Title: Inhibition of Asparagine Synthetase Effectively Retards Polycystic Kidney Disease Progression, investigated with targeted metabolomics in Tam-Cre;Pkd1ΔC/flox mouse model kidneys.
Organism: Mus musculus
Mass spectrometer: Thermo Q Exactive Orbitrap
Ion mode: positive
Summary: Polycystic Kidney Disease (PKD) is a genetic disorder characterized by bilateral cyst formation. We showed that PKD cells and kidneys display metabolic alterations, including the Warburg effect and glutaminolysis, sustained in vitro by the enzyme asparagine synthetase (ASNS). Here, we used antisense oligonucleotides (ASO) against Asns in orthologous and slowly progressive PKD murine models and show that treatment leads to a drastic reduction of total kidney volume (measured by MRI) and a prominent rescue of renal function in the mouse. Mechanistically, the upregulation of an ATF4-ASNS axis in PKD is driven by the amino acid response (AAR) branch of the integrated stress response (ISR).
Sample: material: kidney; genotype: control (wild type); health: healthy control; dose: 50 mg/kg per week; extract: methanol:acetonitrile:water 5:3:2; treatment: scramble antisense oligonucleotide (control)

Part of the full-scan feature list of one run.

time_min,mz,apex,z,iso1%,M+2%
3.79,83.536,4.3e5,-,-,-
3.79,118.017,3.6e5,-,-,-
3.79,409.724,3.5e5,-,-,-
3.79,836.616,3.3e5,-,-,-
3.79,92.005,3.0e5,-,-,-
3.79,268.126,3.0e5,-,-,-
3.79,430.241,2.8e5,-,-,-
3.79,158.972,2.8e5,-,-,-
3.79,144.989,2.4e5,-,-,-
3.79,113.516,2.3e5,-,-,-
3.79,399.757,2.0e5,-,-,-
3.80,138.995,1.7e6,-,-,-
3.80,154.967,1.4e6,-,-,-
3.80,122.547,1.4e6,-,-,-
3.80,420.258,7.0e5,-,-,-
3.80,150.996,6.4e5,-,-,-
3.80,131.023,6.2e5,-,-,-
3.80,131.021,5.5e5,-,-,-
3.80,94.546,4.6e5,-,-,-
3.80,422.761,4.5e5,-,-,-
3.80,415.772,4.5e5,2,74,-
3.80,126.030,3.8e5,-,-,-
3.80,406.250,3.4e5,-,-,-
3.80,193.999,2.4e5,-,-,-
3.80,341.924,1.7e5,-,-,-
3.80,105.016,1.6e6,-,-,-
3.80,137.037,1.4e6,-,-,-
3.80,125.986,1.0e6,-,-,-
3.80,442.748,8.2e5,2,64,-
3.80,161.494,7.8e5,-,-,-
3.80,119.514,6.4e5,-,-,-
3.80,117.026,6.2e5,-,-,-
3.80,415.171,5.9e5,-,-,-
3.80,428.269,4.3e5,-,-,-
3.80,84.081,4.3e5,-,-,-
3.80,206.020,4.3e5,-,-,-
3.80,150.988,4.0e5,-,-,-
3.80,132.032,3.8e5,-,-,-
3.80,123.040,3.7e5,-,-,-
3.80,138.480,3.6e5,-,-,-
3.80,496.724,3.5e5,-,-,-
3.80,110.542,3.2e5,-,-,-
3.80,137.538,2.5e5,-,-,-
3.80,261.465,1.9e5,-,-,-
3.80,436.776,1.8e5,-,-,-
3.81,81.521,1.8e6,-,-,-
3.81,115.964,1.7e6,-,-,-
3.81,167.013,1.4e6,-,-,-
3.81,168.999,1.1e6,-,-,-
3.81,421.265,1.0e6,2,55,-
3.81,165.983,7.8e5,-,-,-
3.81,96.011,7.7e5,-,-,-
3.81,117.024,7.5e5,-,-,-
3.81,127.972,7.2e5,-,-,-
3.81,181.996,6.7e5,-,-,-
3.81,193.504,6.1e5,-,-,-
3.81,389.727,6.0e5,2,63,-
3.81,140.951,5.9e5,-,-,-
3.81,169.977,4.6e5,-,-,-
3.81,421.257,4.4e5,-,-,-
3.81,115.527,4.2e5,-,-,-
3.81,271.916,3.4e5,-,-,-
3.81,398.761,3.3e5,-,-,-
3.81,405.750,3.3e5,-,-,-
3.81,296.146,2.8e5,-,-,-
3.81,117.524,2.7e5,-,-,-
3.81,480.721,2.2e5,-,-,-
3.81,412.260,2.1e5,-,-,-
3.81,193.006,2.1e5,-,-,-
3.81,99.012,1.7e6,-,-,-
3.81,419.756,1.4e6,-,-,-
3.81,178.991,1.3e6,-,-,-
3.81,433.265,1.2e6,2,45,-
3.81,444.764,7.7e5,2,48,-
3.81,429.187,6.7e5,-,-,-
3.81,125.964,6.2e5,-,-,-
3.81,166.991,5.6e5,-,-,-
3.81,431.756,4.6e5,2,55,-
3.81,152.489,3.6e5,-,-,-
3.81,393.740,3.5e5,-,-,-
3.81,443.203,3.0e5,-,-,-
3.81,124.978,2.9e5,-,-,-
3.81,413.252,2.5e5,-,-,-
3.81,454.293,2.0e5,-,-,-
3.82,464.314,1.1e6,-,-,-
3.82,99.011,8.7e5,-,-,-
3.82,610.372,6.4e5,-,-,-
3.82,353.162,4.5e5,-,-,-
3.82,172.991,3.6e5,-,-,-
3.82,429.740,3.6e5,-,-,-
3.82,343.286,2.9e5,-,-,-
3.82,421.772,2.6e5,-,-,-
3.82,496.340,2.0e5,-,-,-
3.82,120.013,1.8e5,-,-,-
3.82,300.633,1.7e6,2,25,-
3.82,291.647,8.1e5,-,-,-
3.82,349.595,8.1e5,2,40,-
3.82,259.620,7.4e5,-,-,-
3.82,102.536,7.0e5,-,-,-
3.82,287.135,3.3e5,-,-,-
3.82,399.764,2.9e5,2,72,-
3.82,344.100,2.9e5,-,-,-
3.82,332.649,2.4e5,-,-,-
3.82,598.259,2.1e5,-,-,-
3.82,137.964,2.0e5,-,-,-
3.82,247.468,1.8e5,-,-,-
3.83,301.631,7.1e5,-,-,-
3.83,298.636,6.0e5,-,-,-
3.83,131.023,3.0e5,-,-,-
3.83,74.060,2.4e5,-,-,-
3.83,338.596,2.1e5,-,-,-
3.83,87.510,1.7e5,-,-,-
3.83,288.633,1.4e6,2,27,-
3.83,289.631,5.8e5,2,36,-
3.83,337.595,5.4e5,-,-,-
3.83,279.647,4.8e5,-,-,-
3.83,286.636,4.7e5,-,-,-
3.83,280.133,2.6e5,-,-,-
3.83,308.147,2.0e5,-,-,-
3.83,494.324,9.5e5,1,18,-
3.83,274.625,7.0e5,2,49,-
3.83,102.509,1.7e5,-,-,-
3.83,90.010,1.3e5,-,-,-
3.84,101.071,2.3e5,-,-,-
3.84,177.981,1.7e5,-,-,-
3.84,153.127,1.1e5,-,-,-
3.84,80.037,1.4e5,-,-,-
3.84,171.993,1.3e5,-,-,-
3.85,113.518,2.1e5,-,-,-
3.85,91.028,1.9e5,-,-,-
3.85,345.657,1.4e5,-,-,-
3.85,441.188,1.8e5,-,-,-
3.85,327.918,1.5e5,-,-,-
3.85,144.066,1.4e5,-,-,-
3.85,130.035,1.4e5,-,-,-
3.86,167.013,6.2e5,-,-,-
3.86,98.016,2.7e5,-,-,-
3.86,255.232,1.4e5,-,-,-
3.87,82.022,1.1e5,-,-,-
3.87,290.913,9.9e4,-,-,-
3.88,201.976,3.3e5,-,-,-
3.88,121.065,1.6e5,-,-,-
3.88,119.029,5.5e5,-,-,-
3.88,69.495,2.1e5,-,-,-
3.88,191.001,1.4e5,-,-,-
3.89,318.887,1.6e6,-,-,-
3.89,320.883,5.0e5,-,-,-
3.89,143.959,4.0e5,-,-,-
3.89,277.860,3.2e5,-,-,-
3.89,170.961,3.2e5,-,-,-
3.89,133.927,2.7e5,-,-,-
3.89,308.858,2.1e5,-,-,-
3.89,121.966,2.0e5,-,-,-
3.89,173.957,1.9e5,-,-,-
3.89,316.891,1.9e5,-,-,-
3.89,156.994,1.6e5,-,-,-
3.89,176.952,1.3e5,-,-,-
3.89,225.987,1.2e5,-,-,-
3.89,191.962,1.2e5,-,-,-
3.89,171.959,9.4e4,-,-,-
3.89,137.988,6.5e5,-,-,-
3.89,213.983,6.0e5,-,-,-
3.89,201.976,4.8e5,-,-,-
3.89,203.971,2.2e5,-,-,-
3.89,149.940,2.1e5,-,-,-
3.89,96.011,2.0e5,-,-,-
3.89,234.957,1.9e5,-,-,-
3.89,190.967,1.7e5,-,-,-
3.89,596.356,1.6e5,-,-,-
3.89,297.242,1.3e5,-,-,-
3.89,161.995,8.6e4,-,-,-
3.90,310.162,4.6e5,2,33,-
3.90,169.006,3.4e5,-,-,-
3.90,96.961,2.7e5,-,-,-
3.90,878.952,2.7e5,-,-,-
3.90,215.980,2.1e5,-,-,-
3.90,346.154,1.4e5,-,-,-
3.90,279.857,1.0e5,-,-,-
3.90,162.076,7.5e4,-,-,-
3.90,98.014,1.0e6,-,-,-
3.90,113.029,3.5e5,-,-,-
3.90,524.371,3.2e5,-,-,-
3.90,122.964,2.4e5,-,-,-
3.90,158.949,1.7e5,-,-,-
3.90,158.973,1.1e5,-,-,-
3.91,130.522,1.8e6,-,-,-
3.91,199.975,1.2e6,-,-,-
3.91,114.967,8.0e5,1,16,-
3.91,241.884,5.9e5,-,-,-
3.91,259.894,4.4e5,-,-,-
3.91,299.913,3.5e5,-,-,-
3.91,295.871,3.2e5,-,-,-
3.91,280.915,3.0e5,-,-,-
3.91,114.961,1.9e5,-,-,-
3.91,115.979,1.7e5,-,-,-
3.91,157.006,1.7e5,-,-,-
3.91,303.884,1.4e5,-,-,-
3.91,114.517,9.1e4,-,-,-
3.91,196.017,7.7e5,-,-,-
3.91,107.518,5.3e5,-,-,-
